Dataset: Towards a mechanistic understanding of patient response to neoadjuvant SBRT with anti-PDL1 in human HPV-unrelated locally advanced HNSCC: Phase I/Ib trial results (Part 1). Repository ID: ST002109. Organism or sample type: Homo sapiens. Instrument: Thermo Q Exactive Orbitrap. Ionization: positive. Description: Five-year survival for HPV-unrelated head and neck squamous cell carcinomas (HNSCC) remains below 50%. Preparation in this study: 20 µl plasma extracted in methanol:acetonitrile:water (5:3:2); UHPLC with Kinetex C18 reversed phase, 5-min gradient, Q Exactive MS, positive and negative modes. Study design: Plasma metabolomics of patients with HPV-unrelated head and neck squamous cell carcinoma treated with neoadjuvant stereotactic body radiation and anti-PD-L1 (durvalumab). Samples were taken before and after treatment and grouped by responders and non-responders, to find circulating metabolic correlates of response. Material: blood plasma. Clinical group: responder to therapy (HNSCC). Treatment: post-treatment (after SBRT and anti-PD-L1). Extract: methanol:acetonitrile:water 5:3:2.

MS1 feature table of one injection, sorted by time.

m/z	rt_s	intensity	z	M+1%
130.077	45	9.6e4	-	-
717.060	45	8.7e4	-	-
709.072	45	8.2e4	-	-
169.061	45	7.1e4	-	-
168.077	45	6.0e4	-	-
446.053	45	5.9e4	-	-
444.056	45	5.0e4	-	-
719.057	45	4.2e4	-	-
148.023	45	4.2e4	-	-
150.091	45	4.0e4	-	-
759.013	45	3.5e4	-	-
166.050	45	3.2e4	-	-
406.138	45	2.9e4	-	-
152.082	45	2.7e4	-	-
154.086	45	1.4e5	-	-
315.079	45	1.4e5	-	-
112.076	45	1.3e5	-	-
98.061	45	7.9e4	-	-
114.987	45	5.0e4	-	-
126.066	45	4.3e4	-	-
203.975	45	3.5e4	-	-
137.071	45	3.0e4	-	-
165.091	45	2.8e4	-	-
111.064	45	2.5e4	-	-
383.996	45	2.5e4	-	-
84.056	46	2.0e5	-	-
172.977	46	1.3e5	-	-
128.951	46	7.5e4	-	-
214.003	46	5.0e4	-	-
116.985	46	5.0e4	-	-
149.027	46	3.9e4	-	-
757.015	46	3.5e4	-	-
113.096	46	3.3e4	-	-
101.017	46	2.8e4	-	-
169.977	46	5.9e4	-	-
137.987	46	3.9e4	-	-
127.979	46	3.2e4	-	-
90.092	46	1.7e5	-	-
97.065	46	3.6e4	-	-
85.048	46	3.2e4	-	-
